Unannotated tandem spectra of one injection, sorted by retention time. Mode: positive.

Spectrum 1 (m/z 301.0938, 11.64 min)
# Ion m/z	Relative
219.1765	96
231.0869	83
232.9846	76
241.1567	98
298.3592	98
299.1867	100

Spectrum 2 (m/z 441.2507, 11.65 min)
# Ion m/z	Relative
200.0460	25
221.0771	26
265.8929	29
283.2371	29
298.8959	25
306.8083	38
311.1910	25
315.0629	30
320.1850	32
329.0436	25
371.0575	42
372.8485	25
375.1035	24
438.1088	100
438.1486	28
438.3767	70
439.1110	49
439.3712	68

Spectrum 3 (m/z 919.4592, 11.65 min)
# Ion m/z	Relative
226.8831	84
430.7825	41
465.0867	42
494.4138	42
498.7449	38
503.0982	76
538.0793	31
539.0444	34
591.0734	47
816.2959	39
832.2965	73
833.2958	61
860.2973	36
875.3009	57
883.2769	35
901.2723	100
902.2941	35
916.3276	36

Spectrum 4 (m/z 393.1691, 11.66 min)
# Ion m/z	Relative
126.0533	38
148.9770	41
158.9174	60
172.9656	45
184.8312	32
222.0454	46
226.8831	40
241.0445	46
259.9305	36
265.8896	34
267.0395	31
307.9840	36
326.1768	41
377.1488	35
390.1032	31
391.0664	100
391.1382	48
391.2083	38

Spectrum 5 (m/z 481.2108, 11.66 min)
# Ion m/z	Relative
205.0232	100
206.0334	11
207.0350	8
210.1907	8
243.0133	10
246.0424	8
254.9118	8
284.2191	9
329.1447	8
364.7779	8
419.1942	8
441.1657	49
442.1701	33
455.0991	9
465.2023	9
479.1166	18
479.1881	16
479.2426	8

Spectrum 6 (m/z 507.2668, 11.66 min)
# Ion m/z	Relative
117.0751	31
123.0796	31
133.0442	34
155.0201	32
171.0107	34
173.9717	34
183.0527	63
228.1657	39
240.1926	52
256.1902	68
383.1078	30
437.1013	81
438.1124	43
441.1718	85
504.3645	67
504.6794	32
504.9521	41
505.3969	100

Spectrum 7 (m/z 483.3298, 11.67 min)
# Ion m/z	Relative
133.0201	8
144.0306	10
188.9745	8
204.9599	100
205.9644	16
252.8283	8
288.7429	8
302.8878	8
318.9573	8
370.9289	9
372.8741	9
414.0285	8
436.1195	16
441.0324	41
442.0368	25
480.2285	17
480.9706	94
481.2619	10

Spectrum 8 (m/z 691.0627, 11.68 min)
# Ion m/z	Relative
158.8693	53
203.9922	38
226.8161	47
226.9024	61
234.8466	40
270.9196	59
312.1049	37
355.2462	38
356.8453	54
367.8660	38
405.7031	44
439.7041	41
454.0411	41
673.5231	38
688.1109	100
688.1725	38
688.1907	65
688.9838	56

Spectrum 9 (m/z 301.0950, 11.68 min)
# Ion m/z	Relative
109.0492	59
142.9962	71
184.7766	54
204.0462	77
228.0546	53
230.9602	59
241.0519	58
298.9242	100
298.9672	62
299.0336	67

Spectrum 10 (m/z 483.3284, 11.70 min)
# Ion m/z	Relative
129.9480	7
158.9207	6
173.0245	8
205.0207	27
206.0220	6
247.0611	7
292.1555	7
297.0908	8
355.0966	9
379.2246	7
413.1400	7
441.1635	37
442.1648	9
474.6591	9
480.4017	12
481.1181	100
481.2244	8
481.4166	18

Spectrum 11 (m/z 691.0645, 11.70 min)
# Ion m/z	Relative
158.9221	64
208.9629	60
222.9992	43
223.9907	46
265.8848	65
297.9935	43
357.9647	47
370.9934	52
375.9843	68
409.3103	46
420.7636	59
429.9593	45
486.7786	62
525.1386	58
684.9877	50
686.9785	50
687.3114	100
688.3098	57

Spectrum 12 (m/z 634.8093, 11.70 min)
# Ion m/z	Relative
158.9184	27
213.9711	9
226.8836	100
243.0709	9
248.1414	9
252.7958	9
294.8482	23
332.7990	10
362.8173	55
429.2204	9
430.7833	67
431.7823	13
432.8040	13
498.7479	15
569.1398	14
599.6689	9
632.4319	13
633.2494	19

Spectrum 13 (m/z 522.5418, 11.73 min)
# Ion m/z	Relative
102.1000	17
122.0614	19
173.0328	19
208.0807	21
268.2161	33
270.1964	24
270.2324	47
282.2023	21
340.2578	21
386.0722	17
455.1823	25
459.1562	21
483.2099	23
485.1655	25
519.1743	28
519.4068	44
520.1586	21
520.4225	100

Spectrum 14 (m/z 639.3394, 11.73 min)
# Ion m/z	Relative
173.0799	52
183.0413	46
202.0231	50
216.0344	44
265.8775	68
274.0424	52
283.2050	47
311.2005	81
333.8550	50
474.0621	52
504.8476	46
506.9891	44
569.1425	100
608.1952	47
620.2824	49
636.3627	69
637.1159	68
637.2263	55

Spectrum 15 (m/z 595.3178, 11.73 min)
# Ion m/z	Relative
158.9169	47
169.0383	30
180.9930	29
183.0440	36
226.8833	100
243.0486	31
247.1337	31
282.2348	53
311.2286	33
327.0171	29
460.1459	32
509.1155	39
525.1259	64
526.1389	45
538.4237	39
550.9016	38
576.3818	29
591.2572	32

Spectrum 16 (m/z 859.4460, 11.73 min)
# Ion m/z	Relative
158.9187	41
200.0594	28
226.8816	100
228.8838	35
234.0606	25
335.1125	30
362.8250	44
368.8430	24
401.8393	26
425.1457	23
430.7769	28
441.1676	81
494.4180	44
556.7003	37
568.7162	32
579.0936	23
583.6996	30
793.3583	30

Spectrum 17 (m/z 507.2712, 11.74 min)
# Ion m/z	Relative
82.9563	20
142.1265	20
143.0413	20
228.1679	20
233.0115	23
233.0449	21
240.1949	31
246.0400	29
254.2094	22
256.1892	41
411.9564	22
437.0998	42
441.1652	24
451.1118	21
459.1046	21
469.2098	22
505.1544	47
505.3933	100

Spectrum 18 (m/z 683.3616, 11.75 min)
# Ion m/z	Relative
150.0900	55
164.9657	72
204.0239	54
208.0326	55
213.0448	56
223.0073	63
226.8838	100
237.9128	53
254.8801	53
283.0261	55
425.0897	54
496.1154	66
543.7762	53
613.1627	64
680.2554	75
681.1299	56
681.2151	70
681.3589	90

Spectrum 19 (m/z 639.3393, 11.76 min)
# Ion m/z	Relative
107.9338	54
133.9777	62
159.9190	100
226.8880	62
227.8827	92
251.1768	57
262.1767	79
283.1809	79
310.2159	79
370.9240	59
401.8178	54
485.1540	62
569.1443	66
604.2239	57
618.3913	99
637.1961	62
637.2372	78
637.3582	58

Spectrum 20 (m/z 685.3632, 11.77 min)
# Ion m/z	Relative
158.9607	6
204.0664	4
209.0403	4
223.0717	5
253.2906	4
343.0270	4
378.9003	4
430.9116	7
446.8872	4
496.2887	4
549.4821	4
614.3559	6
617.4912	4
665.4573	6
681.3788	5
682.6230	4
683.4347	100
683.6981	6

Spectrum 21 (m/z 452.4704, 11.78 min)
# Ion m/z	Relative
123.1208	68
141.1339	68
200.2493	63
206.8449	46
229.2752	54
237.2169	48
242.2862	100
243.2876	51
244.2881	44
296.3378	57
384.2006	46
393.3039	70
395.2244	47
411.3740	54
413.2707	68

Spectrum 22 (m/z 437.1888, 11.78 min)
# Ion m/z	Relative
107.0848	65
149.0249	58
184.8917	55
216.9254	68
227.9572	55
272.2896	54
301.1017	80
320.8649	62
321.1431	59
368.9810	54
369.8340	77
369.9220	73
431.9114	65
434.2818	66
434.7575	52
435.2163	83
435.2888	58
435.3843	100

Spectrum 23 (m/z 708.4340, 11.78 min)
# Ion m/z	Relative
158.9657	14
232.9755	11
383.1480	16
384.1616	13
439.2039	37
440.2063	15
456.7988	11
495.2666	100
496.2704	33
497.2782	15
551.3248	57
552.3287	38
607.3900	20
608.3951	14
609.4051	14
663.4537	77
664.4581	41
706.5106	12

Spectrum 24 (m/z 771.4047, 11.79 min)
# Ion m/z	Relative
108.0820	54
158.9634	40
226.9527	100
227.9553	23
265.9603	22
294.9401	25
328.9613	16
362.9236	39
430.9151	55
498.8998	35
527.3438	22
566.8900	35
634.8792	35
762.3695	17
768.5609	17
768.7184	19
769.4624	21
769.5999	28

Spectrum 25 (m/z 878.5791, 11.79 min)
# Ion m/z	Relative
127.0761	9
150.1302	8
158.9652	8
217.1055	100
218.1876	9
226.9501	18
265.9606	17
266.9728	9
342.1871	8
361.0837	8
405.1212	8
432.1927	8
523.3274	11
595.4153	11
673.8865	10
807.6111	9
815.5049	9
875.7447	14

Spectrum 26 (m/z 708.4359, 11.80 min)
# Ion m/z	Relative
226.9488	10
363.1735	6
383.1407	5
439.1992	21
440.2053	7
495.2631	100
496.2631	29
497.2712	18
551.3284	48
552.3270	17
553.3351	7
607.3882	15
608.3937	6
609.3907	7
663.4492	67
664.4489	32
665.4672	7
705.5168	6

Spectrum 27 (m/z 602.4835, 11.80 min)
# Ion m/z	Relative
207.0216	32
226.9525	100
239.1387	35
286.3030	31
289.1725	31
298.2686	31
362.9250	70
401.9363	58
430.9132	78
466.1984	31
469.9211	39
479.5533	31
534.6196	37
545.3763	31
559.3707	33
599.3426	58
600.4631	40
600.5167	34

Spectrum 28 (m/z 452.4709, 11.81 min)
# Ion m/z	Relative
149.0214	82
175.0168	64
214.9622	56
225.1168	67
228.2750	86
229.2714	86
256.2661	54
320.8638	54
372.1633	62
382.3057	67
413.1788	54
414.2637	56
415.3540	56
417.2259	56
419.7459	57
449.3712	56
450.2763	100
450.3226	65

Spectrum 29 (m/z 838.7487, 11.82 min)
# Ion m/z	Relative
158.9650	23
173.0775	100
174.0817	15
177.1399	10
178.1612	11
226.9000	12
226.9523	68
362.9202	14
423.3785	11
429.3329	11
566.8908	31
567.8950	13
605.4006	12
702.8631	17
703.8608	11
770.8611	15
771.4709	16
836.5442	14

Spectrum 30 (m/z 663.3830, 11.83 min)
# Ion m/z	Relative
257.0921	11
262.2456	17
362.9191	14
383.1356	48
384.1487	12
439.2018	100
439.2500	16
440.2027	22
495.2627	68
496.2636	74
497.2639	25
551.3308	30
552.3313	14
607.3877	42
626.5801	12
646.6026	15
661.4727	11
661.5600	14

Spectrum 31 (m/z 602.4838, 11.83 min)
# Ion m/z	Relative
158.9685	73
183.0610	66
213.0089	57
226.9500	96
265.9626	100
311.2900	68
333.2334	57
415.2529	70
420.8029	65
454.6647	58
469.3538	60
480.8882	57
498.8856	62
566.9037	77
570.5629	60
571.8615	57
598.8913	61
600.6166	94

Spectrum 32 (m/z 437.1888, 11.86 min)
# Ion m/z	Relative
149.0223	58
150.0322	52
156.9902	56
163.1411	58
183.0613	61
250.1045	52
293.1326	59
302.9967	58
357.1422	58
367.0754	59
371.1558	100
434.4873	55
434.7618	83
434.7943	51
435.2144	99
435.2792	59
435.3257	54
435.3962	72

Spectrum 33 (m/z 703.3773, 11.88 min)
# Ion m/z	Relative
158.9639	13
192.7762	5
226.9522	27
294.9443	7
298.9755	4
362.9289	8
383.1459	8
430.9185	12
439.2014	25
495.2665	100
498.9021	4
551.3264	47
565.2827	4
566.8871	10
607.3888	13
639.4029	7
663.4534	61
701.4082	17

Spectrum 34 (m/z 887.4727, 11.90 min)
# Ion m/z	Relative
226.9532	20
227.0901	12
503.2425	17
531.2407	38
532.2442	13
548.2452	10
549.2540	20
550.2534	10
559.2352	31
560.2386	13
591.2616	100
592.2664	37
593.2748	8
608.2638	28
609.2694	86
610.2762	24
869.5615	15
870.5562	10

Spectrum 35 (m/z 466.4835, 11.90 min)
# Ion m/z	Relative
129.9856	65
151.8743	42
158.9622	56
185.0847	33
227.9522	37
243.2532	33
243.9378	32
265.9674	35
265.9993	35
270.2782	53
352.7985	31
362.9294	32
370.2223	33
381.1850	37
427.2893	33
463.3008	100
463.7789	65
464.3127	47

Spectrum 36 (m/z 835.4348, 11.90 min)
# Ion m/z	Relative
137.1163	6
160.1134	6
173.0796	100
174.0846	7
176.1407	6
177.1505	5
226.9536	35
227.9613	7
232.0146	6
294.9327	7
362.9295	6
363.2576	5
430.9138	15
566.8901	8
663.4478	5
702.8553	5
770.8761	9
833.6428	6

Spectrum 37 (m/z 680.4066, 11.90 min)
# Ion m/z	Relative
226.9507	8
362.9270	5
383.1417	5
439.2062	29
440.2075	7
495.2686	70
496.2721	34
497.2724	7
498.2805	5
551.3304	35
552.3293	21
607.3909	13
608.3970	13
663.4547	100
664.4581	51
665.4639	19
677.3986	7
677.4455	8

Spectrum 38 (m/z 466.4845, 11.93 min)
# Ion m/z	Relative
52.9599	30
176.0617	31
199.0991	33
226.9544	34
227.9485	33
228.2671	32
242.2490	49
243.2916	33
254.2800	29
265.9643	31
285.1740	36
391.2034	30
463.3019	100
463.7777	57
464.3085	53
464.3528	45
464.4849	36
464.5274	29

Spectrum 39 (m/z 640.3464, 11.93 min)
# Ion m/z	Relative
174.1025	53
187.0604	59
199.1695	52
265.9607	92
283.2627	98
311.2998	100
312.2962	68
318.1475	48
401.9336	65
440.2276	52
497.2822	72
507.1301	65
554.3060	50
569.3094	50
606.3978	50
625.6564	58
637.3505	96
637.8464	51

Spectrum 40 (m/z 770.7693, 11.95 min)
# Ion m/z	Relative
107.9041	11
108.0812	60
150.1275	11
158.9654	31
172.1151	11
226.9524	100
227.9543	20
265.9714	12
306.2240	14
362.9304	19
430.9177	21
498.9008	49
499.9013	14
566.8881	26
634.8883	12
745.2078	15
767.5872	12
768.7270	12

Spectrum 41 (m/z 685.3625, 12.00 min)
# Ion m/z	Relative
158.9300	11
158.9959	20
236.1898	13
263.1971	11
335.2742	12
346.2779	12
379.9990	12
401.3883	21
402.3853	16
420.3129	11
430.9896	11
481.0769	12
509.0262	11
681.5839	12
681.9165	12
682.6845	13
683.5552	100
683.6876	49

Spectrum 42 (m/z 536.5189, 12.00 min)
# Ion m/z	Relative
130.0098	43
198.0133	29
226.9913	48
249.1874	28
282.3424	35
284.3462	100
285.3488	40
313.7892	28
318.8476	28
332.1764	28
385.2578	33
402.0051	55
419.3627	28
455.8610	28
459.0475	28
533.4398	28
533.6722	60
534.6575	68

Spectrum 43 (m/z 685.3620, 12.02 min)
# Ion m/z	Relative
120.9906	7
127.0384	7
135.0939	7
150.1255	8
158.9667	7
226.9536	8
271.0787	10
272.1689	7
315.2312	7
401.3112	22
402.3201	9
498.4886	7
573.4890	8
682.5541	10
682.6151	10
683.3488	12
683.4339	100
683.5647	34

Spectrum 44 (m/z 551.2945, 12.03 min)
# Ion m/z	Relative
215.0892	39
226.9560	30
237.2207	33
254.2845	100
282.2783	32
282.3213	32
282.9541	32
283.3299	32
298.3471	31
413.1978	41
459.4327	41
464.5253	44
481.2583	76
547.5853	28
548.5842	34
549.3955	48
549.4584	45
549.5792	36

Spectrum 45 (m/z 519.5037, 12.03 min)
# Ion m/z	Relative
47.9129	29
213.0858	31
222.8547	37
259.0630	34
268.2969	51
270.2819	49
270.3129	81
271.3299	54
313.0570	35
324.3368	28
354.3698	31
365.1654	28
487.4070	33
503.3006	35
516.3234	31
516.5064	34
517.3635	100
517.5140	65

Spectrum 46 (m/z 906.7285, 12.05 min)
# Ion m/z	Relative
226.9531	100
362.9269	25
494.5647	19
537.2294	44
538.2383	17
555.2352	24
556.2354	16
566.8851	17
581.2267	22
587.2722	17
588.2719	18
613.2417	21
631.2573	69
632.2514	25
770.8575	24
902.6948	17
903.5712	69
904.5691	21

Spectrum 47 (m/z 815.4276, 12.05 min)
# Ion m/z	Relative
150.1277	92
151.1302	63
226.9539	56
265.9601	66
269.0785	47
305.0941	45
309.1958	45
310.1939	42
420.7240	47
504.9436	53
541.9186	44
597.4009	45
728.0339	42
811.7568	42
812.7521	50
813.4684	48
813.5267	100
813.5923	62

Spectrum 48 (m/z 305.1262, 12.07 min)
# Ion m/z	Relative
228.1801	63
288.1901	58
301.6792	66
303.1032	93
303.1405	100
303.1683	72
303.2922	57

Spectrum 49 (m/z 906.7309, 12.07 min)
# Ion m/z	Relative
158.9643	15
206.1332	16
226.9518	83
362.9292	38
430.9135	39
555.2280	22
556.2482	17
566.8958	15
609.2314	17
625.2599	20
631.2565	100
632.2583	23
633.2498	18
770.8547	25
875.1303	17
903.4144	16
903.5675	79
904.5725	39

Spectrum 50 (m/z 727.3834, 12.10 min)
# Ion m/z	Relative
150.1283	8
158.9661	14
174.8814	8
261.1820	9
294.9469	8
320.8679	10
338.1842	8
521.8720	11
590.5458	11
658.3729	9
685.4390	100
686.4417	54
687.4428	17
724.6143	11
725.4479	12
725.5648	13
725.6193	22
725.6760	9

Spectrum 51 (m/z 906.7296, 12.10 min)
# Ion m/z	Relative
226.9545	96
362.9296	35
430.9084	21
498.9026	19
511.2461	29
512.2556	24
537.2305	59
538.2328	52
555.2400	60
556.2430	20
566.8813	20
613.2434	30
631.2572	100
632.2570	49
634.8730	20
770.8545	36
903.5637	26
904.5739	33

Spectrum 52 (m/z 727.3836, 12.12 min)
# Ion m/z	Relative
155.0316	14
210.0226	15
226.9516	24
292.1593	15
320.8756	15
344.1890	14
362.9277	14
455.2094	16
521.8329	15
660.5211	16
684.3991	15
685.4338	100
686.4362	66
687.4443	15
725.3918	14
725.4745	22
725.6620	20
725.8367	14

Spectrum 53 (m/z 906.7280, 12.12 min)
# Ion m/z	Relative
226.9520	81
362.9300	60
430.9138	31
537.2239	100
540.2339	33
541.2410	42
555.2368	43
581.2203	48
587.2576	72
613.2440	47
614.2473	39
628.2641	36
631.2543	66
632.2537	49
634.8630	41
702.8611	40
903.5656	54
904.5594	52

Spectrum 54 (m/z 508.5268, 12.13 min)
# Ion m/z	Relative
139.1154	60
171.0606	49
215.1147	44
230.1137	49
239.1304	45
255.2944	53
268.3044	50
283.3182	45
304.9783	43
371.1709	44
375.2000	48
381.1911	78
437.2388	70
439.2422	46
441.2915	65
471.3535	72
505.5466	100
506.5532	60

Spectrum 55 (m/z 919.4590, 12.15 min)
# Ion m/z	Relative
158.9606	11
226.9506	11
396.4219	8
430.9357	8
503.2404	100
504.2442	21
521.2507	8
537.2416	8
566.2297	10
591.2516	13
592.2573	11
607.2540	18
637.2921	9
875.5816	8
915.5855	12
916.5951	11
917.5639	11
917.6595	10

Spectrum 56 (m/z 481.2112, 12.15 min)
# Ion m/z	Relative
122.1020	24
150.1267	19
187.0565	20
256.3039	23
259.0705	20
284.3125	20
301.1760	20
323.7286	19
326.1860	22
345.9025	21
352.3952	22
435.3529	21
441.2938	100
442.2912	32
478.5290	41
478.7832	26
479.2589	24
479.5112	26

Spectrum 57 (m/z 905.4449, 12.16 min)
# Ion m/z	Relative
226.9504	100
430.9162	19
498.8955	41
505.2231	23
537.2188	31
538.2233	23
539.2336	23
540.2346	26
541.2390	30
555.2401	36
567.2258	25
581.2086	30
609.2268	27
610.2289	19
627.2441	41
628.2375	19
631.2478	23
903.5563	44

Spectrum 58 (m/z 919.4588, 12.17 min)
# Ion m/z	Relative
158.9648	14
226.9506	32
257.0988	12
466.5226	13
492.2088	12
502.2390	12
503.2417	100
504.2471	62
505.2481	13
519.2379	12
547.2323	13
589.2399	23
591.2643	12
607.2520	29
651.8728	19
915.5948	15
916.6453	17
917.5470	12

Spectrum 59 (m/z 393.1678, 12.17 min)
# Ion m/z	Relative
92.0583	71
103.0135	79
149.0222	86
150.0273	71
151.0944	80
158.9681	80
172.1720	89
256.9605	84
256.9998	98
260.9391	77
289.2136	98
322.9640	75
354.9715	88
358.3616	93
390.2583	100
390.3919	77
391.1582	79
391.2737	93

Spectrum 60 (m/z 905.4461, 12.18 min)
# Ion m/z	Relative
226.9517	76
362.9241	49
505.2148	46
523.2276	36
539.2224	50
540.2336	57
555.2386	31
567.2290	69
568.2299	33
581.2167	39
599.2086	30
613.2391	30
627.2418	78
631.2493	60
634.8719	44
770.8456	36
887.5150	30
903.5575	100

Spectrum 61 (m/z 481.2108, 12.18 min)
# Ion m/z	Relative
210.1117	26
226.9531	53
232.1314	36
257.1498	30
265.1415	26
281.7589	29
284.2900	26
314.1833	24
396.9942	24
408.2711	24
441.2956	100
442.2870	37
443.3260	23
458.7226	23
464.5078	30
478.2564	24
479.1631	26
479.3928	23

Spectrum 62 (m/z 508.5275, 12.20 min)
# Ion m/z	Relative
116.0573	38
127.0315	39
134.0203	36
233.1127	34
254.2865	33
256.3006	37
265.1879	39
326.3466	31
371.1654	33
441.2920	100
460.2153	36
461.1102	32
476.4711	35
492.5575	47
505.3238	34
505.5445	79
506.4063	34
506.5618	61

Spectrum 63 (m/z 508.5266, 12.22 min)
# Ion m/z	Relative
182.9840	42
199.1053	34
207.1088	41
215.0891	33
270.3167	34
284.3148	37
284.9628	31
301.1716	31
371.1604	52
437.2373	45
439.0437	37
441.2962	54
442.3110	33
469.3232	44
497.3294	33
505.2587	41
505.5435	100
506.5538	88

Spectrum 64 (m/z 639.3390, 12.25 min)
# Ion m/z	Relative
188.8173	55
217.1189	48
226.9484	100
242.9308	49
264.2678	52
281.1685	55
283.2645	63
283.3150	57
335.2247	59
502.9628	59
520.5820	86
553.2051	63
553.2886	70
557.3273	56
569.3192	93
576.3648	54
578.3781	74
635.9175	63

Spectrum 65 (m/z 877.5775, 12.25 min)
# Ion m/z	Relative
167.0331	42
178.0636	47
187.1202	40
200.9625	38
217.1044	48
226.9529	100
270.9864	43
294.9418	39
304.9750	42
362.9300	82
430.9301	43
455.3200	55
466.5308	78
523.3226	83
599.8775	44
875.6395	79
875.6951	42
875.7453	56

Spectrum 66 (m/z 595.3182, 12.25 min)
# Ion m/z	Relative
158.9640	68
185.0461	48
226.9518	47
254.2792	38
254.3179	45
268.3158	45
347.1826	39
430.9154	100
462.3838	38
509.2643	64
517.3602	39
525.2828	87
592.6497	61
593.1601	38
593.3622	48
593.4650	62
593.5101	63
593.6449	39

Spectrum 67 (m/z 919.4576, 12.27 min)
# Ion m/z	Relative
226.9537	15
476.2592	9
492.2536	10
503.2440	100
504.2463	50
505.2500	9
520.2480	11
537.2542	15
565.2430	25
579.2579	7
607.2596	9
608.2586	11
641.2625	8
899.5294	8
915.6074	9
917.5424	93
917.6617	8
917.7097	10

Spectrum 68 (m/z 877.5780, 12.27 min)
# Ion m/z	Relative
105.0723	54
115.0582	44
217.1046	80
226.9541	100
265.1490	46
265.9640	55
271.1355	46
362.9240	82
459.8931	45
466.5309	47
523.3267	54
595.4289	91
605.8884	72
618.2327	46
741.8738	89
777.8293	54
807.5813	50
874.5670	51

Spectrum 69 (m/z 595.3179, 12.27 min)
# Ion m/z	Relative
107.0830	43
123.1056	48
175.0915	54
226.9547	42
252.8902	50
254.2851	88
255.0616	44
296.3453	48
358.7625	50
425.3899	44
458.9589	77
469.2441	49
470.2405	45
525.2906	100
526.2924	70
558.5449	48
563.3725	48
593.3932	46

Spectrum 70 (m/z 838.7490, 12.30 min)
# Ion m/z	Relative
120.9858	9
136.1150	12
158.9632	28
226.9516	100
231.7472	9
265.9693	10
362.9241	17
430.9129	20
466.5405	14
498.8962	14
566.8950	22
568.8958	9
634.8820	22
702.8667	31
771.4954	11
772.4981	10
836.5225	11
836.9982	8

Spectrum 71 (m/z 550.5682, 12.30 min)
# Ion m/z	Relative
126.8924	37
158.0747	37
254.2869	99
258.2944	41
263.1596	38
268.3008	39
270.3035	36
282.3155	67
299.3607	45
319.2312	39
320.3522	46
464.5220	51
481.2627	72
482.2607	39
498.8966	38
503.2474	40
520.5820	51
548.5790	100

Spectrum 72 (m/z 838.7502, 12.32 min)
# Ion m/z	Relative
122.1003	16
158.9631	13
175.9542	9
226.9527	100
315.1013	11
430.9138	10
516.4318	11
541.8929	10
566.8906	74
566.9474	12
587.2847	10
610.0482	10
634.8762	16
702.8740	32
704.8876	10
767.4379	11
770.8532	11
771.4797	15

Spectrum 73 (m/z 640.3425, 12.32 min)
# Ion m/z	Relative
108.0809	100
186.0868	60
186.1221	56
211.0966	69
226.9509	58
262.1300	62
265.9589	78
311.2970	56
328.1096	60
384.4030	56
408.3317	58
433.9358	56
439.1559	63
522.5827	58
569.3117	92
570.3265	66
638.4014	72
638.6797	66

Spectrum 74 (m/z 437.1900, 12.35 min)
# Ion m/z	Relative
102.0945	38
127.1096	38
149.0247	70
165.0135	39
191.1073	39
222.1294	35
232.9782	37
268.3004	36
305.1656	36
311.2167	51
371.1576	41
372.1625	44
374.2633	37
434.2083	38
434.2865	100
435.2174	46
435.2532	48
435.2878	48

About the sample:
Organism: Cyanobacteria
Mass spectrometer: maXis
Preparation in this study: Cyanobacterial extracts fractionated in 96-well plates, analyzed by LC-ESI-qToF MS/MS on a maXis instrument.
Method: LC-ESI-qToF MS/MS, maXis
Dataset: Cyanobacteria
Accession: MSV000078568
